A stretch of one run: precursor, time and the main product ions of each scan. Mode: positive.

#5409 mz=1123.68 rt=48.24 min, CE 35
863.48=26
994.59=75
1037.66=40
1065.66=1000
1066.61=32
1095.65=37
1105.67=251

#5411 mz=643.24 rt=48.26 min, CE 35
555.27=163
583.25=1000
611.16=35
615.23=185

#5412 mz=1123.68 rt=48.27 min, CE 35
863.40=24
994.55=72
1037.63=35
1065.62=1000
1066.69=33
1095.63=39
1105.64=240

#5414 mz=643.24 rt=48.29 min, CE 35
555.34=163
583.26=1000
611.17=33
614.74=21
615.35=156

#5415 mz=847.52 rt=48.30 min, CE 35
351.25=77
413.22=20
499.30=26
519.33=760
520.41=22
537.33=68
551.25=87
569.35=1000
570.45=31
685.38=26
691.50=22
749.52=35
777.61=41

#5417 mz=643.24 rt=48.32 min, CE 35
555.27=156
583.27=1000
611.24=35
615.28=161

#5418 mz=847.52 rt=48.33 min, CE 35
351.27=64
413.20=21
499.27=24
519.34=711
537.29=46
551.28=69
552.38=21
569.33=1000
570.45=26
685.60=30
691.44=24
749.54=28
777.42=58
828.54=21

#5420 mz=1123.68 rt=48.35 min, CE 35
863.43=26
994.58=73
1037.63=37
1065.62=1000
1066.63=32
1095.63=37
1105.64=241

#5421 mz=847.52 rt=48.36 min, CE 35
351.22=69
499.39=29
519.32=640
536.43=20
537.49=26
551.33=30
553.42=23
569.33=1000
570.45=21
685.42=24
691.50=28
777.44=47

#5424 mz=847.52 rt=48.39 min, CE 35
351.32=54
499.35=27
519.32=545
551.33=29
552.34=24
569.33=1000
570.33=23
685.59=23
691.39=27
749.49=22
760.50=35
777.44=40

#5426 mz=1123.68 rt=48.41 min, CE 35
863.47=25
994.57=67
1037.64=40
1065.61=1000
1066.62=28
1095.64=39
1105.68=234

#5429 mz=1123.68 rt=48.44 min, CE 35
863.48=24
994.57=74
1037.61=41
1065.62=1000
1066.69=34
1095.65=40
1105.68=249

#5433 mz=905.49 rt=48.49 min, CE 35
405.23=30
465.29=114
519.37=63
627.28=1000
681.39=742
743.48=163
847.65=22

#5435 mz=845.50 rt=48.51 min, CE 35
533.33=27
535.31=160
551.25=137
553.40=22
683.44=25
689.41=28
707.35=35
729.42=28
733.52=22
747.44=90
759.42=1000
775.44=31
776.43=25
827.46=320

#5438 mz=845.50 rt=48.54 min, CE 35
535.33=150
551.32=130
683.55=24
689.41=30
707.49=34
729.39=26
733.47=20
747.44=98
759.43=1000
775.45=34
776.44=26
827.48=308

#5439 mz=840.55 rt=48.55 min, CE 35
533.37=836
549.30=1000
679.36=45
766.13=21

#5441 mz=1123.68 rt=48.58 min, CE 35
863.45=28
994.60=76
1037.63=39
1065.64=1000
1066.62=32
1095.66=34
1105.66=235

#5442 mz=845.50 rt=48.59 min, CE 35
533.39=21
535.30=143
551.31=140
683.48=21
689.41=25
707.39=39
729.43=24
747.42=102
759.40=1000
775.45=37
776.44=24
799.53=20
827.48=307

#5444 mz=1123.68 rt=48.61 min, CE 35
863.41=28
994.62=79
1037.62=40
1065.62=1000
1066.67=30
1095.63=35
1105.66=241

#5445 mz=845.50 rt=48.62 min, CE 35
535.33=156
551.29=151
683.51=22
689.39=29
707.34=35
729.42=31
733.49=21
747.46=113
759.42=1000
775.38=36
776.45=31
799.39=26
827.43=300

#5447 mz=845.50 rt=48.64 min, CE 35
533.33=25
535.33=176
551.31=158
683.46=25
689.41=29
707.33=31
729.46=23
747.43=102
759.40=1000
775.46=35
776.45=22
799.54=27
827.45=324

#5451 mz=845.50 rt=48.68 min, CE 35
533.48=34
535.35=232
551.28=193
553.35=37
689.36=29
707.45=33
729.42=26
747.40=116
759.41=1000
775.45=41
776.38=28
799.58=28
826.74=39
827.50=295

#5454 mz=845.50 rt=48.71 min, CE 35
533.28=61
535.29=282
551.29=281
553.37=55
683.43=34
689.34=26
707.28=31
733.40=26
747.40=124
759.40=1000
775.53=34
799.53=32
826.60=56
827.52=291

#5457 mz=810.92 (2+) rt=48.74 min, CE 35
665.87=124
679.83=427
680.48=420
722.38=120
723.07=120
736.38=1000
736.99=632
787.89=159
788.61=129
793.66=128
1065.47=125
1164.52=273
1165.53=138
1221.53=109

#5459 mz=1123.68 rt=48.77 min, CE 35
863.58=24
994.62=69
1037.66=35
1065.65=1000
1066.71=40
1095.62=35
1105.68=254

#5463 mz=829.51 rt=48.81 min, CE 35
465.32=47
535.31=1000
759.44=89

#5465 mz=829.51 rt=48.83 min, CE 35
465.22=51
535.31=1000
759.44=90

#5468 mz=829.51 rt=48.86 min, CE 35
465.27=54
535.30=1000
759.43=93

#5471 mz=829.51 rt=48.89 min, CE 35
465.26=53
535.33=1000
759.44=87

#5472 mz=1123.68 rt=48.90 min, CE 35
863.44=23
994.61=73
1037.61=44
1065.62=1000
1066.69=32
1095.63=37
1105.66=245

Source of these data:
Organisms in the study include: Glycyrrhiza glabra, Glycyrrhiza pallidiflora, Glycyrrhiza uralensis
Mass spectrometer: LTQ-FT (Thermo Fisher Scientific)
This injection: organism: Glycyrrhiza uralensis; isolate: KDRI2022_SE34_GU0001; tissue: leaf
Data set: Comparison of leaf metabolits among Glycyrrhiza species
